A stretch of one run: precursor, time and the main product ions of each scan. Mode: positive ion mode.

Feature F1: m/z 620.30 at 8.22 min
Product m/z,Relative intensity
459.217,5.4
460.225,8.3
461.233,13.8
473.234,5.0
533.252,12.1
561.286,100.0
593.274,9.2

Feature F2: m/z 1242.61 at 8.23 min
Product m/z,Relative intensity
461.232,6.2
533.252,4.9
561.286,80.6
562.289,40.8
593.273,8.9
621.307,100.0
622.310,56.1
623.313,5.5

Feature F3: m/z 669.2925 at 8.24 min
Product m/z,Relative intensity
225.138,4.9
339.133,11.0
446.211,5.4
447.220,42.0
448.223,11.6
461.192,5.2
475.213,100.0
476.220,44.7
477.229,22.9
491.209,5.4
503.201,16.3
507.237,11.4
521.214,4.9
533.250,5.6
535.234,79.0
536.240,12.3
548.282,19.2
549.279,16.1
561.249,19.0
576.275,28.6
577.283,66.0
578.279,10.9
593.273,16.2
608.285,5.1
609.272,11.8
619.296,5.1
621.268,17.8
636.296,21.1

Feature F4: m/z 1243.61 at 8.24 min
Product m/z,Relative intensity
460.224,4.5
461.232,7.8
462.237,5.0
533.251,4.6
534.255,4.5
561.287,68.0
562.290,79.8
563.292,19.7
593.272,7.6
594.277,8.1
621.308,75.1
622.311,100.0
623.313,30.0

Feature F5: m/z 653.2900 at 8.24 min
Product m/z,Relative intensity
239.154,10.4
253.133,16.9
267.148,12.8
449.195,8.9
450.204,10.8
456.193,9.5
458.204,13.8
459.217,17.2
473.232,10.1
474.238,20.1
491.208,11.6
492.211,14.3
505.221,9.0
519.245,24.9
559.270,10.0
560.275,100.0
561.280,51.8
565.285,26.8
575.266,24.7
576.258,8.9
578.250,14.5
588.268,22.1
593.276,24.0
610.282,18.2
620.296,9.0
621.271,10.2
625.297,10.2
638.266,10.9

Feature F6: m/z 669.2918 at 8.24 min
Product m/z,Relative intensity
253.134,12.9
269.128,7.6
339.134,7.3
447.219,37.4
448.223,23.7
475.213,100.0
476.217,80.3
477.227,31.8
492.211,7.0
493.222,6.5
503.209,17.2
504.211,7.4
521.214,6.7
535.233,59.0
536.238,47.2
548.273,21.8
549.273,20.8
561.249,18.6
562.253,14.1
576.270,21.3
577.281,70.0
578.284,41.3
593.273,18.3
594.269,6.7
609.270,6.5
610.275,7.3
622.273,11.7
636.295,16.0

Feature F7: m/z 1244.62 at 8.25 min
Product m/z,Relative intensity
461.230,7.5
462.236,6.2
534.254,5.0
561.287,46.9
562.290,84.1
563.292,50.7
564.296,9.0
593.273,5.6
594.276,8.8
595.279,4.9
621.308,49.9
622.311,100.0
623.313,70.3
624.316,14.3

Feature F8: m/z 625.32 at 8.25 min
Product m/z,Relative intensity
461.228,5.4
462.233,11.5
463.238,13.3
464.243,9.7
535.258,5.1
536.261,12.2
562.290,13.4
563.293,19.2
564.296,100.0
565.299,20.5
596.282,11.3
625.318,12.1

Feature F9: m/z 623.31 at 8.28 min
Product m/z,Relative intensity
460.221,6.1
461.229,11.9
462.236,18.2
463.240,4.4
474.238,5.2
534.255,13.3
561.286,6.6
562.289,100.0
563.292,35.8
594.277,10.4
623.313,18.6

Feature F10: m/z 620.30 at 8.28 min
Product m/z,Relative intensity
459.217,4.8
460.225,7.3
461.233,13.6
473.234,4.7
533.252,11.5
561.286,100.0
593.273,9.1

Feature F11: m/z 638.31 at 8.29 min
Product m/z,Relative intensity
145.028,7.2
177.055,19.9
311.295,4.5
422.246,4.5
459.213,7.4
460.222,5.1
473.234,23.8
474.237,14.1
477.223,6.1
485.234,12.3
486.245,8.4
487.256,5.3
499.213,5.8
503.245,8.4
515.244,7.4
531.234,8.6
532.236,4.8
549.293,6.9
550.297,5.2
559.271,100.0
560.274,68.9
561.281,8.6
577.282,6.2
578.285,9.4
587.266,19.4
588.269,13.4
619.290,5.1
620.292,4.5

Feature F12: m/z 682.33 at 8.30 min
Product m/z,Relative intensity
311.294,30.8
448.265,14.4
449.267,7.2
465.229,12.2
491.201,6.8
493.260,93.1
494.263,48.8
501.229,9.5
502.234,13.0
503.243,8.5
521.291,56.2
522.294,26.5
547.274,12.6
548.277,12.0
549.287,6.5
565.281,87.9
566.285,55.7
567.290,10.8
575.265,24.1
576.270,21.2
577.279,6.6
579.297,58.5
580.300,35.6
593.315,31.1
594.320,100.0
595.323,59.5
621.305,9.7
622.309,6.2

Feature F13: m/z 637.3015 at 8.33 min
Product m/z,Relative intensity
311.294,27.2
459.215,7.0
463.210,9.4
473.233,21.7
475.211,17.2
476.215,17.1
477.227,21.2
478.232,7.9
485.233,9.0
499.211,4.6
503.250,8.7
515.247,4.5
531.232,8.4
535.225,5.8
549.277,9.4
559.270,100.0
560.272,22.5
561.289,6.6
563.261,8.1
564.273,4.8
577.280,29.8
578.285,28.4
587.264,21.3
588.266,4.5
605.273,4.1
619.291,6.4
637.299,8.2

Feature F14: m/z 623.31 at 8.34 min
Product m/z,Relative intensity
461.229,11.0
462.236,15.5
534.254,10.0
561.287,7.0
562.289,100.0
563.292,35.7
594.275,4.3
623.314,6.3

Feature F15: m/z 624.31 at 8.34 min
Product m/z,Relative intensity
461.228,6.3
462.234,11.6
463.239,13.2
535.257,10.1
561.286,4.8
562.290,13.5
563.292,100.0
564.295,24.4
595.279,4.1
624.317,4.7

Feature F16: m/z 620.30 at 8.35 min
Product m/z,Relative intensity
460.224,6.4
461.233,12.9
533.251,8.9
561.286,100.0
593.274,4.0

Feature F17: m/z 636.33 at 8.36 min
Product m/z,Relative intensity
447.217,5.1
459.215,4.2
460.225,12.3
461.234,22.4
462.238,9.8
473.235,7.1
474.239,4.6
487.253,4.4
533.253,13.0
534.257,8.9
535.265,6.4
559.273,9.7
561.287,100.0
562.291,74.4
563.301,33.1
564.306,19.8
607.290,7.0
608.292,4.7
636.327,27.3

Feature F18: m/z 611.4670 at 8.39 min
Product m/z,Relative intensity
55.055,20.9
67.055,73.5
69.071,29.2
79.055,38.1
81.070,100.0
83.086,27.1
91.055,27.5
93.070,63.0
95.086,81.1
105.070,37.5
107.086,53.8
109.101,47.2
119.086,45.6
121.101,52.1
131.086,35.2
133.101,60.6
135.117,38.5
145.101,46.6
147.117,43.9
159.117,42.8
161.132,26.4
171.117,29.6
173.132,36.5
185.133,24.9
187.149,21.9
199.148,21.5
259.206,24.8
311.294,45.6

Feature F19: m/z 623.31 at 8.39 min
Product m/z,Relative intensity
460.221,4.3
461.229,11.3
462.236,16.2
534.254,10.7
561.287,7.2
562.290,100.0
563.292,33.9
594.277,5.5
623.312,9.1

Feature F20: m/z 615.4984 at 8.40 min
Product m/z,Relative intensity
55.055,28.6
57.071,22.2
67.055,57.7
69.071,57.9
79.055,29.8
81.070,94.7
83.086,48.7
89.060,27.4
93.070,59.5
95.086,100.0
97.102,31.0
105.070,42.8
107.086,53.9
109.101,54.4
119.086,51.6
121.101,58.3
123.117,25.3
131.085,30.6
133.101,45.4
135.117,49.7
145.101,35.7
147.117,34.7
149.132,28.0
159.117,26.3
161.133,32.7
163.148,19.3
173.132,23.3
175.148,32.2

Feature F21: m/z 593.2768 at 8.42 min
Product m/z,Relative intensity
420.230,5.0
421.238,5.5
503.245,100.0
504.248,17.6
549.287,31.6
550.290,6.3
565.283,6.0
593.277,4.2

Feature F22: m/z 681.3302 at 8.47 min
Product m/z,Relative intensity
311.295,5.7
503.245,92.8
504.249,14.6
549.287,53.0
550.291,9.4
565.284,4.3
575.267,13.1
576.273,5.8
593.277,100.0
594.279,18.1
607.294,6.2

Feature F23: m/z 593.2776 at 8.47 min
Product m/z,Relative intensity
420.231,6.4
421.240,4.4
503.245,100.0
504.248,18.1
549.287,31.3
550.289,5.3
565.282,6.1

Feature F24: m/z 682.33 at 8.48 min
Product m/z,Relative intensity
311.295,7.0
421.238,5.8
479.245,4.2
501.230,4.1
502.236,4.2
503.245,100.0
504.248,51.0
549.287,52.1
550.290,30.4
565.285,4.2
575.266,12.1
576.271,9.7
593.277,95.5
594.280,62.6
595.279,5.4
607.293,6.9
608.296,4.3

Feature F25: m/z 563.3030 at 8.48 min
Product m/z,Relative intensity
433.196,3.7
434.251,4.1
435.255,22.5
436.258,3.9
447.216,11.2
448.221,1.9
448.267,1.1
461.232,7.4
462.236,3.1
473.234,1.0
489.266,2.6
506.235,0.9
507.277,6.9
508.282,1.3
517.261,6.4
518.264,1.4
520.283,1.0
534.264,6.3
535.300,19.9
536.301,4.4
548.275,1.1
563.303,100.0

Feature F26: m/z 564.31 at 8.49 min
Product m/z,Relative intensity
433.196,7.6
434.204,2.2
434.252,8.4
435.254,42.0
436.258,18.6
447.216,19.8
448.213,8.6
448.269,2.0
461.232,11.2
462.237,8.9
463.234,2.0
474.241,1.7
489.267,4.2
490.267,2.3
507.278,12.4
508.279,5.9
517.261,9.9
518.263,5.9
534.263,9.2
535.276,32.6
536.302,22.0
537.308,2.8
548.279,2.0
564.305,100.0

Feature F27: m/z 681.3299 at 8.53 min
Product m/z,Relative intensity
503.245,89.9
504.248,13.8
549.287,47.5
550.289,10.2
565.284,4.9
575.266,6.0
593.277,100.0
594.277,15.8

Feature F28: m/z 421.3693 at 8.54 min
Product m/z,Relative intensity
55.055,13.5
57.071,35.8
69.071,44.2
71.086,28.3
81.071,36.3
83.086,37.0
85.102,14.5
89.060,13.6
95.086,37.1
97.102,34.0
107.086,9.9
109.102,24.6
111.117,14.2
123.081,13.3
123.117,15.6
139.076,100.0
141.055,18.0
149.096,10.2
151.076,13.5
151.112,9.8
153.091,17.6
167.107,11.7
179.107,11.9
181.123,20.0
193.123,14.4
195.138,26.0
207.138,27.3
403.358,29.2

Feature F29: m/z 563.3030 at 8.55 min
Product m/z,Relative intensity
433.197,4.3
434.249,4.8
435.254,22.9
436.257,2.7
447.216,11.8
448.268,0.9
461.233,8.3
462.235,3.8
489.266,2.3
507.277,6.7
517.260,6.5
534.264,6.9
535.301,21.8
536.282,3.7
563.303,100.0

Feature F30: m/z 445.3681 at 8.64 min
Product m/z,Relative intensity
55.055,13.9
57.071,61.1
69.070,50.1
71.086,51.9
81.070,30.4
83.086,35.0
85.102,27.6
95.086,29.3
97.102,27.8
107.086,16.2
109.065,15.0
109.102,19.8
121.101,13.8
123.117,13.9
135.080,13.4
137.060,100.0
139.075,31.0
151.075,39.6
161.096,13.4
165.091,30.7
175.112,18.1
179.107,14.8
189.128,13.8
193.123,17.6
207.138,16.1
385.347,15.2
399.364,17.7
417.373,45.9

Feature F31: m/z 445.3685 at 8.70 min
Product m/z,Relative intensity
55.055,19.8
57.071,50.9
67.055,9.9
69.071,64.4
71.086,37.8
81.070,46.1
83.086,52.9
85.102,19.7
93.070,16.6
95.086,43.8
97.102,41.7
107.086,21.9
109.102,31.6
111.081,10.9
111.117,22.9
121.101,18.6
123.117,14.6
135.117,17.3
137.060,15.1
139.075,100.0
149.096,7.9
149.132,12.9
151.075,14.1
163.148,13.7
165.055,17.3
165.091,37.3
177.091,9.3
203.107,8.5

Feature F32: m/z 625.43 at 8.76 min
Product m/z,Relative intensity
67.055,20.3
69.071,26.9
81.071,54.8
93.071,53.9
95.050,63.5
95.087,48.5
105.071,64.4
107.087,64.8
109.102,52.5
119.087,98.2
121.102,100.0
131.086,46.9
133.102,71.4
135.118,33.1
143.087,37.0
145.102,94.3
147.118,37.1
157.102,66.4
159.118,55.5
169.103,28.1
171.118,38.6
173.134,42.5
175.150,27.0
183.118,33.3
185.134,28.6
195.118,26.4
197.134,31.1
209.134,30.4

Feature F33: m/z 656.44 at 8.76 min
Product m/z,Relative intensity
63.945,20.7
67.055,33.0
69.071,29.2
81.071,59.8
93.071,56.5
95.087,50.6
105.071,54.9
107.087,61.2
109.102,70.6
119.087,100.0
121.102,86.0
131.087,38.9
133.102,66.5
135.118,38.1
143.087,31.9
145.102,90.7
147.118,27.8
157.102,43.9
159.118,43.5
169.103,23.3
171.118,31.2
173.133,46.5
175.149,21.6
183.119,21.2
195.118,22.8
197.134,27.0
199.150,22.9
209.133,23.4

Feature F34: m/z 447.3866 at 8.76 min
Product m/z,Relative intensity
55.055,15.9
57.071,32.3
69.071,22.2
71.087,26.4
81.071,17.2
83.050,84.1
83.087,11.7
85.102,17.5
89.061,5.8
93.071,12.9
95.087,16.4
97.102,10.5
107.086,5.0
109.102,13.1
111.118,5.3
121.066,38.1
121.102,4.7
127.076,30.3
135.081,11.8
137.097,12.7
139.076,100.0
149.024,9.0
149.097,8.9
151.076,9.9
153.092,12.4
163.077,19.9
165.092,78.4
181.087,26.4

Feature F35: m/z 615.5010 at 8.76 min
Product m/z,Relative intensity
55.055,17.3
67.055,35.8
69.071,41.3
79.055,18.7
81.071,100.0
82.074,14.2
83.087,26.3
89.061,36.5
93.071,36.6
95.087,94.9
96.090,14.2
97.102,18.1
105.071,17.3
107.087,41.7
109.102,61.0
119.087,26.3
121.102,49.6
123.118,35.8
133.102,24.7
135.118,33.3
145.102,22.6
147.118,26.0
149.134,36.5
159.118,21.5
161.134,21.8
163.149,17.7
173.134,15.5
175.149,15.9

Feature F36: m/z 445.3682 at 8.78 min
Product m/z,Relative intensity
55.055,21.1
57.071,88.3
69.071,73.6
71.086,53.5
81.070,27.0
83.086,47.9
85.102,30.3
93.070,13.7
95.086,35.7
97.102,30.3
109.065,14.2
109.102,20.8
123.117,14.0
131.086,14.7
135.081,17.2
137.060,100.0
139.075,41.3
151.075,52.5
161.096,14.9
165.091,31.4
175.112,19.1
177.091,15.2
179.070,27.4
189.128,18.6
193.122,16.3
385.345,15.7
399.363,26.1
417.375,45.1

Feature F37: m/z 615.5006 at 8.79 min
Product m/z,Relative intensity
55.055,29.0
57.071,19.9
67.055,57.6
69.071,53.2
79.055,31.1
81.071,100.0
83.086,40.5
93.071,59.3
95.086,94.6
97.102,25.0
105.070,35.4
107.086,49.2
109.102,53.7
119.086,48.8
121.102,50.1
123.117,26.5
131.086,24.8
133.101,35.6
135.117,38.5
145.102,32.9
147.117,29.6
149.133,33.5
159.117,25.0
161.133,26.7
163.148,19.1
173.133,20.6
175.148,26.3
189.164,17.8

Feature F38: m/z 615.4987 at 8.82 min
Product m/z,Relative intensity
55.055,24.1
57.071,17.7
63.946,27.1
67.055,47.7
69.070,44.1
79.055,20.8
81.070,100.0
83.086,31.2
89.060,38.2
93.070,39.6
95.086,78.0
97.102,21.0
105.070,24.7
107.086,42.8
109.101,56.8
119.086,35.1
121.101,43.3
123.117,24.4
131.086,21.7
133.101,34.0
135.117,36.8
145.101,30.0
147.117,27.1
149.132,29.9
159.117,21.7
161.132,27.8
163.148,23.0
175.148,21.4

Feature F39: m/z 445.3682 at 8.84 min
Product m/z,Relative intensity
55.055,18.8
57.071,63.0
69.070,69.7
71.086,42.5
81.070,31.0
83.086,52.3
85.102,26.1
93.070,15.0
95.086,31.2
97.102,33.0
107.086,20.2
109.101,21.7
111.117,17.1
121.101,13.9
123.117,13.1
137.060,50.3
139.075,65.3
149.096,17.7
149.132,10.8
151.075,28.5
165.055,28.2
165.091,30.5
175.111,11.2
177.091,100.0
179.071,18.5
203.107,14.6
403.356,16.0
417.374,16.7

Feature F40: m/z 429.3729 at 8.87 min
Product m/z,Relative intensity
57.071,21.7
69.070,9.3
71.086,12.0
81.070,7.4
83.086,5.1
85.102,7.9
95.086,8.4
97.102,4.2
109.101,5.2
149.096,11.1
163.112,12.9
165.091,100.0
166.094,4.7
175.112,4.5
177.091,13.1
191.107,14.6
205.122,12.1

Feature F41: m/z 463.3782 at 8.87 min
Product m/z,Relative intensity
55.055,15.9
57.071,40.4
69.070,41.7
71.086,29.1
81.070,17.6
83.086,33.2
85.102,12.1
95.086,18.8
97.101,27.1
107.086,11.6
109.102,15.5
111.117,18.3
125.060,9.1
137.060,34.8
139.075,44.3
149.096,10.2
151.076,18.8
165.055,19.6
165.091,15.5
167.070,14.7
177.091,100.0
179.070,30.1
181.085,11.2
193.086,13.0
399.362,11.3
403.357,17.2
417.373,19.9
445.368,33.9

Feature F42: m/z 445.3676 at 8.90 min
Product m/z,Relative intensity
55.055,23.2
57.071,49.2
67.055,13.2
69.070,69.7
71.086,37.3
81.070,41.7
83.086,57.4
85.102,17.5
93.070,23.3
95.086,43.6
97.102,42.3
107.086,24.6
109.101,26.9
111.081,13.5
111.117,20.3
121.101,19.3
123.081,7.7
123.117,13.5
135.117,17.4
137.060,9.8
139.075,100.0
149.133,17.5
151.075,15.5
163.148,16.9
165.055,23.9
165.091,24.2
177.091,11.8
307.300,8.9

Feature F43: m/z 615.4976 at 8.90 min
Product m/z,Relative intensity
55.055,29.1
57.071,23.7
67.055,60.3
69.070,55.4
79.055,29.6
81.070,96.8
83.086,41.5
89.060,74.8
91.055,25.9
93.070,52.1
95.086,100.0
97.102,29.2
105.070,40.0
107.086,47.2
109.101,58.3
119.086,48.2
121.101,65.0
131.085,27.7
133.086,24.0
133.101,65.7
135.117,45.3
145.101,27.6
147.117,49.6
149.133,32.5
159.116,26.7
161.132,33.9
173.133,24.8
259.206,31.9

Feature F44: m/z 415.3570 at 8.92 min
Product m/z,Relative intensity
57.071,13.9
69.070,6.9
71.086,10.0
81.070,6.6
85.102,6.8
95.086,5.8
135.080,4.0
149.096,7.6
150.067,15.0
151.075,100.0
152.078,5.4
163.075,7.6
177.091,17.1
191.107,17.9
205.122,5.6

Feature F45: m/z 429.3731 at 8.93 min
Product m/z,Relative intensity
57.071,19.4
69.070,6.8
71.086,14.4
81.070,5.5
83.086,4.1
85.102,7.3
95.086,5.6
149.096,10.7
163.112,12.9
165.091,100.0
166.094,6.9
175.112,4.3
177.091,13.3
191.107,16.7
205.122,11.6
219.138,4.6

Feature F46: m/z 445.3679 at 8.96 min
Product m/z,Relative intensity
55.055,21.9
57.071,58.1
67.055,13.3
69.070,77.8
71.086,35.0
81.070,49.3
83.086,52.4
85.101,21.6
93.070,23.0
95.086,44.8
97.101,42.0
107.086,24.4
109.101,29.8
111.080,11.6
111.117,23.5
121.101,20.1
123.117,16.7
135.117,16.7
137.060,16.0
139.075,100.0
149.132,16.8
151.075,19.1
163.148,14.0
165.054,24.0
165.091,36.9
177.091,9.5
203.106,12.5
417.371,8.7

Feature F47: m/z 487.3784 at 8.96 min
Product m/z,Relative intensity
55.055,16.9
57.071,36.9
64.096,27.4
69.070,41.2
71.086,20.3
81.070,20.4
83.086,29.5
85.101,14.5
93.070,10.6
95.086,23.2
97.102,17.6
109.101,17.0
123.117,9.6
135.080,10.0
145.101,10.1
149.096,13.4
161.096,10.8
163.074,14.4
165.091,100.0
171.117,12.2
175.075,13.9
175.111,16.5
177.091,19.8
187.112,9.4
189.092,15.5
191.107,11.6
203.106,23.5
205.122,13.4

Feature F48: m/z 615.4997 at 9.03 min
Product m/z,Relative intensity
55.055,18.7
67.055,66.8
69.071,45.8
79.055,21.9
81.070,95.9
83.086,31.0
89.060,49.8
91.055,17.5
93.070,59.9
95.086,100.0
97.102,18.1
105.070,33.3
107.086,45.6
109.102,68.4
119.086,42.5
121.101,60.2
123.117,32.7
131.086,26.9
133.101,41.0
135.117,49.3
145.101,33.8
147.117,36.2
149.133,26.6
159.117,29.1
161.132,23.0
173.133,24.0
175.148,18.3
261.222,17.6

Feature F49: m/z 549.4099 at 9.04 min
Product m/z,Relative intensity
67.055,16.7
79.055,16.9
81.071,38.1
91.055,17.1
93.070,71.1
95.086,31.7
105.071,62.8
107.086,59.8
109.102,27.3
119.086,100.0
121.102,78.7
131.086,49.5
133.102,41.3
135.117,19.3
137.096,18.9
143.086,28.2
145.102,68.0
147.117,29.7
157.102,40.2
159.118,33.0
169.101,20.4
171.118,28.6
173.133,28.4
183.117,18.7
185.133,18.6
195.118,16.4
197.133,22.5
209.133,15.6

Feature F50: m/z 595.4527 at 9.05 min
Product m/z,Relative intensity
69.071,22.1
71.050,35.2
81.070,38.2
91.055,20.0
93.070,53.7
95.086,33.4
97.065,55.8
105.070,65.2
107.086,59.8
109.102,41.1
119.086,89.5
121.102,60.4
131.086,36.6
133.101,58.7
135.117,23.5
137.096,24.6
143.086,31.5
145.101,100.0
147.117,34.2
157.101,52.3
159.117,36.6
169.101,20.4
171.117,33.4
173.133,28.5
183.117,19.7
195.117,21.8
197.133,26.2
209.133,23.8

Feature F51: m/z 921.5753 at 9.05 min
Product m/z,Relative intensity
489.236,4.3
493.223,6.2
509.217,9.1
519.240,17.0
533.219,8.5
534.228,4.6
537.251,27.9
538.254,6.1
547.236,5.5
549.251,25.2
550.255,4.1
555.264,12.0
565.246,100.0
566.249,17.7
575.231,7.7
582.249,9.2
583.256,28.1
584.262,7.9
593.241,54.0
594.244,11.4
625.267,38.5
626.270,8.1
643.278,17.9

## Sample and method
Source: Euphorbiaceae
Mass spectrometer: Q-Exactive Plus
Preparation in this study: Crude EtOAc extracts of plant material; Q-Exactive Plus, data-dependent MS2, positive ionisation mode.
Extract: ethyl acetate
Method: Q-Exactive Plus, ddMS2, positive mode
Material: plant crude extract
Setting: New Caledonia
Project: New Caledonian Euphorbiaceae part1
